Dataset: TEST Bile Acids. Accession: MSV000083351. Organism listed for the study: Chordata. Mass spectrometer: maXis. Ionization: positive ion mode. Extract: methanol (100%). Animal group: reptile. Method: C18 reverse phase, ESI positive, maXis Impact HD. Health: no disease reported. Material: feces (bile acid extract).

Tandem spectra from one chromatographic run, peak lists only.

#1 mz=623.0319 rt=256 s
287.948(47)
289.942(74)
290.927(40)
331.953(110)
351.960(103)
353.955(58)
373.965(40)
393.969(232)
413.976(128)
415.971(143)
455.987(220)
457.984(67)
475.992(206)
477.989(374)
540.005(977)
541.007(129)
558.015(355)
623.031(999)

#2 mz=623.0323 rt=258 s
289.942(52)
331.954(85)
351.959(63)
393.970(167)
413.977(113)
415.972(103)
455.986(148)
457.982(53)
475.993(174)
477.989(307)
540.005(843)
541.009(98)
558.017(261)
623.031(999)

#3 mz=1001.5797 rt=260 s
325.251(81)
450.266(999)
451.270(314)
452.270(67)
468.277(389)
469.280(108)
480.278(566)
481.281(165)
482.278(44)
486.287(378)
487.293(95)
498.289(100)
516.298(112)

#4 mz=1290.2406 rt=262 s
480.277(230)
481.278(94)
498.288(171)
499.288(45)
516.298(999)
517.301(277)
518.302(85)
1031.592(147)
1032.593(138)
1033.594(71)

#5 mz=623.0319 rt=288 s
269.938(47)
287.948(41)
289.944(75)
331.955(103)
351.959(86)
353.954(52)
373.965(46)
393.971(209)
413.977(153)
415.974(150)
455.987(178)
457.983(67)
475.994(222)
477.990(374)
478.991(43)
540.005(999)
541.009(98)
558.016(317)
559.017(41)
623.032(902)

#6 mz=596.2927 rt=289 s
117.073(8)
148.003(33)
184.073(15)
196.131(9)
234.039(42)
235.044(7)
236.031(11)
254.131(7)
296.163(8)
412.302(7)
504.311(7)
526.297(18)
542.259(11)
544.317(7)
558.236(11)
558.284(36)
559.244(10)
560.268(15)
561.268(8)
562.337(10)
576.243(13)
578.280(101)
579.283(49)
594.369(7)
596.292(999)

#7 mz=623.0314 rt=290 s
125.992(44)
269.937(44)
287.946(43)
289.942(78)
291.939(46)
329.956(40)
331.953(100)
351.959(76)
373.964(40)
393.971(214)
395.968(46)
413.977(137)
415.974(136)
455.987(191)
457.983(67)
475.993(208)
477.989(420)
478.988(52)
540.006(993)
541.008(135)
558.018(325)
623.033(999)

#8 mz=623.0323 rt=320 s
269.937(39)
289.943(51)
331.953(112)
351.962(79)
353.955(40)
393.970(197)
413.976(124)
415.972(115)
437.192(59)
455.988(168)
475.993(211)
477.989(337)
478.991(48)
540.006(953)
541.010(106)
558.016(307)
559.021(43)
623.032(999)

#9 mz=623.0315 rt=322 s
289.942(57)
291.939(41)
331.953(102)
351.960(66)
353.955(46)
393.971(171)
413.978(125)
415.971(119)
437.191(63)
455.987(181)
457.982(58)
475.994(182)
477.989(336)
540.006(947)
541.009(116)
558.017(275)
623.032(999)

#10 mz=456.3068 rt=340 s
125.000(25)
184.072(35)
230.117(18)
259.015(18)
351.128(21)
439.300(37)
456.307(999)

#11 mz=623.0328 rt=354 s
287.945(49)
289.943(62)
311.947(39)
331.954(94)
333.949(41)
351.959(76)
353.955(47)
393.969(185)
413.978(156)
415.972(165)
455.986(181)
457.982(49)
475.993(204)
477.989(351)
478.985(54)
540.006(982)
541.009(111)
558.017(331)
623.031(999)

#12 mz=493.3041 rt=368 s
104.105(101)
110.105(41)
125.001(46)
164.994(42)
184.073(999)
255.198(41)
262.932(41)
263.163(42)
313.273(56)

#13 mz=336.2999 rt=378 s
113.062(16)
124.051(15)
126.066(70)
126.104(17)
139.075(195)
140.080(17)
150.089(13)
163.151(14)
199.117(13)
206.126(13)
221.117(23)
230.140(13)
233.152(19)
250.259(13)
266.282(83)
267.286(45)
296.140(13)
308.306(46)
334.286(13)
336.300(999)

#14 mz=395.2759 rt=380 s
125.004(35)
166.990(40)
180.134(34)
184.073(244)
222.064(42)
290.212(207)
291.217(72)
337.191(35)
362.342(36)
365.244(42)
377.248(35)
395.278(999)

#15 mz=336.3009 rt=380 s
107.084(32)
121.102(23)
124.051(30)
126.065(45)
139.076(82)
140.081(55)
172.120(24)
252.107(22)
252.272(23)
266.285(102)
308.308(46)
336.301(999)

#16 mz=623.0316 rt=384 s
184.073(75)
269.937(40)
289.944(68)
291.939(38)
331.953(123)
351.959(78)
353.956(50)
373.962(41)
393.971(199)
413.975(143)
415.973(129)
455.987(179)
457.983(56)
475.993(250)
477.990(394)
478.991(56)
540.005(958)
541.008(116)
558.018(337)
623.032(999)

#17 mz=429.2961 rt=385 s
107.089(43)
128.046(33)
143.089(35)
151.113(39)
151.148(40)
173.020(39)
175.149(47)
184.072(71)
283.893(34)
306.150(34)
311.314(42)
324.327(410)
325.332(94)
389.182(33)
427.303(36)
429.295(999)

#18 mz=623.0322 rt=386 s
184.074(53)
269.937(40)
287.949(53)
289.945(58)
329.957(49)
331.956(131)
351.960(66)
353.956(60)
393.970(218)
413.976(163)
415.971(134)
455.988(209)
457.984(53)
475.994(199)
477.989(400)
478.989(52)
540.006(999)
541.008(111)
558.016(322)
559.018(47)
623.032(971)

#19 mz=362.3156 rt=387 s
119.083(59)
125.087(58)
139.076(288)
140.079(153)
152.079(114)
213.128(55)
277.097(61)
292.298(146)
308.993(71)
334.324(58)
362.316(999)

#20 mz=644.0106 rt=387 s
125.003(46)
133.085(999)
134.087(84)
177.112(453)
178.111(56)
184.073(834)
185.078(46)
186.082(57)
221.141(62)
239.154(70)
265.163(98)
283.175(83)
309.193(83)
327.207(62)
333.212(47)
371.232(59)
415.254(80)
459.281(558)
460.286(130)
461.285(47)
561.383(42)
608.390(51)
609.388(52)
644.008(679)

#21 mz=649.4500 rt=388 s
184.072(212)
185.077(14)
649.450(999)

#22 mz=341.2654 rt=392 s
131.927(57)
142.001(56)
153.090(54)
175.155(60)
184.073(118)
230.107(69)
324.265(59)
341.266(999)

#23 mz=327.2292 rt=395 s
103.078(65)
113.961(46)
184.212(66)
186.221(77)
228.977(46)
309.258(43)
325.213(220)
327.229(999)

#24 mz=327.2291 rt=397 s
119.083(34)
150.140(32)
186.222(95)
187.226(32)
232.872(33)
236.844(35)
251.050(42)
327.230(999)

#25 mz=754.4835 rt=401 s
184.073(999)
185.080(42)
355.162(42)
650.439(72)
699.368(43)
751.534(209)
752.508(160)

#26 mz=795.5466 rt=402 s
184.075(321)
709.931(49)
713.926(50)
731.923(67)
795.545(999)

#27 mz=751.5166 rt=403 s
184.073(623)
185.079(46)
751.517(999)

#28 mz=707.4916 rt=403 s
125.004(10)
184.074(233)
185.079(15)
478.334(12)
479.335(10)
707.492(999)

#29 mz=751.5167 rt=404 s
184.074(465)
185.081(47)
226.088(19)
650.434(22)
751.518(999)

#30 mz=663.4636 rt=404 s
136.062(14)
184.073(226)
663.465(999)

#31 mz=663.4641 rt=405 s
184.073(211)
185.076(12)
663.465(999)

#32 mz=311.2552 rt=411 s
99.081(33)
170.125(33)
231.084(37)
261.028(34)
303.182(45)
309.324(121)
311.255(999)

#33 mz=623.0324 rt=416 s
269.936(41)
287.947(43)
289.943(58)
291.940(41)
329.961(40)
331.953(141)
351.958(89)
393.970(206)
413.976(121)
415.972(156)
455.988(185)
457.984(63)
475.994(208)
477.990(368)
478.985(52)
540.006(999)
541.007(125)
558.016(359)
559.021(43)
623.032(930)

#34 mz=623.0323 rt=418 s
289.943(56)
290.928(47)
331.954(94)
333.950(59)
351.961(64)
353.958(50)
393.970(203)
413.975(129)
415.973(142)
455.988(176)
457.983(49)
475.994(228)
477.989(367)
478.986(47)
540.006(999)
541.008(116)
558.017(327)
559.019(44)
623.031(987)

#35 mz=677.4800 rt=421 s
125.001(16)
184.073(263)
677.480(999)

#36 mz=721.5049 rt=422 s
104.108(20)
123.120(21)
134.087(18)
177.112(25)
184.074(257)
185.077(26)
403.159(21)
535.401(64)
536.406(62)
537.406(26)
659.378(70)
660.388(24)
719.466(36)
721.505(999)

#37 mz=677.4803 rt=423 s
102.066(17)
124.996(17)
136.121(19)
177.116(26)
184.073(323)
185.074(31)
191.142(18)
351.264(20)
367.280(19)
440.281(17)
677.481(999)

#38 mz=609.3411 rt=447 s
120.094(37)
184.072(290)
270.229(37)
304.870(38)
347.189(180)
365.195(58)
465.171(38)
607.316(47)
607.428(37)
609.339(999)

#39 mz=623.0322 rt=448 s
125.992(44)
184.074(62)
287.947(49)
289.943(75)
291.938(41)
329.959(43)
331.956(111)
351.960(77)
373.966(41)
393.970(211)
413.978(101)
415.972(161)
455.987(207)
457.984(59)
475.993(210)
477.990(374)
478.983(45)
540.007(931)
541.010(123)
558.017(305)
559.022(44)
623.032(999)

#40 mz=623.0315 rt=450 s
184.073(63)
287.945(40)
289.943(69)
291.938(48)
331.953(86)
351.962(85)
353.955(46)
393.970(200)
413.975(161)
415.973(160)
455.987(193)
457.985(66)
475.995(202)
477.989(406)
478.985(41)
540.006(984)
541.007(119)
558.015(314)
623.032(999)

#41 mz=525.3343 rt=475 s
109.102(30)
184.074(87)
184.893(34)
467.296(42)
475.045(32)
522.594(110)
523.380(38)
523.594(98)
525.333(999)

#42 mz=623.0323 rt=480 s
269.940(47)
287.948(62)
289.943(49)
331.954(111)
333.950(41)
351.961(80)
353.955(55)
373.963(69)
393.970(191)
395.967(40)
413.977(123)
415.971(104)
455.988(168)
457.984(68)
475.993(215)
477.990(407)
478.989(51)
540.006(999)
541.010(102)
558.016(301)
623.032(973)

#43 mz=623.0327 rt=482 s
289.945(52)
291.937(65)
331.954(119)
351.958(91)
393.970(219)
413.977(158)
415.972(129)
455.987(193)
457.985(72)
475.990(202)
477.988(394)
478.984(45)
540.005(977)
541.010(115)
558.016(307)
559.022(52)
623.031(999)

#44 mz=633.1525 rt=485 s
107.086(52)
147.997(39)
167.057(95)
223.065(177)
224.067(41)
225.060(211)
226.045(56)
227.039(53)
228.018(46)
230.049(42)
282.053(44)
285.012(122)
287.004(54)
299.060(164)
301.052(101)
355.068(63)
356.081(108)
357.068(194)
359.027(62)
361.028(90)
375.071(83)
429.094(40)
631.467(102)
633.152(999)

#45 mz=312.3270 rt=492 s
99.042(29)
102.092(151)
114.129(41)
117.112(37)
172.115(31)
209.112(28)
214.215(39)
255.124(28)
256.264(28)
270.926(33)
282.273(29)
312.325(999)

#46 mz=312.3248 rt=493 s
102.092(117)
187.099(57)
242.137(54)
271.261(55)
272.163(75)
312.326(999)

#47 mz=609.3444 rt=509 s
153.127(44)
184.084(79)
282.144(44)
283.257(68)
311.309(44)
371.262(47)
464.360(59)
560.460(47)
609.338(999)

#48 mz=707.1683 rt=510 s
109.106(32)
184.069(146)
223.064(102)
225.062(93)
226.040(50)
227.038(33)
241.098(33)
281.050(44)
285.013(116)
287.005(43)
287.032(32)
297.080(33)
299.060(166)
300.061(119)
301.060(117)
302.060(60)
303.025(52)
355.071(102)
356.072(130)
357.070(179)
358.068(76)
359.034(68)
360.028(58)
361.028(87)
362.023(32)
374.104(37)
429.081(53)
707.166(999)

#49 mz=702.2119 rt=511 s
167.057(228)
173.131(74)
184.074(999)
185.081(56)
223.065(346)
225.044(410)
264.266(176)
281.054(121)
285.008(300)
286.013(77)
287.010(81)
297.078(71)
299.062(525)
300.059(158)
301.063(112)
303.023(204)
355.070(931)
356.070(291)
357.067(151)
359.028(621)
360.028(258)
361.028(127)
371.100(156)
372.095(69)
373.081(190)
429.086(213)
430.086(98)
445.118(69)

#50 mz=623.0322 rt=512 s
287.947(43)
289.944(55)
331.953(122)
351.960(83)
353.956(40)
373.964(44)
393.971(195)
395.965(50)
413.977(122)
415.973(130)
455.988(177)
457.982(53)
475.993(221)
477.989(370)
478.991(56)
540.006(996)
541.010(118)
558.017(321)
559.021(43)
623.032(999)

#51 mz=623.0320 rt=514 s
269.938(42)
289.943(64)
329.956(39)
331.954(96)
351.959(58)
353.957(45)
393.970(207)
395.967(45)
413.977(130)
415.972(132)
455.988(171)
457.984(62)
475.994(212)
477.989(386)
478.993(41)
540.005(955)
541.008(113)
558.017(308)
623.032(999)
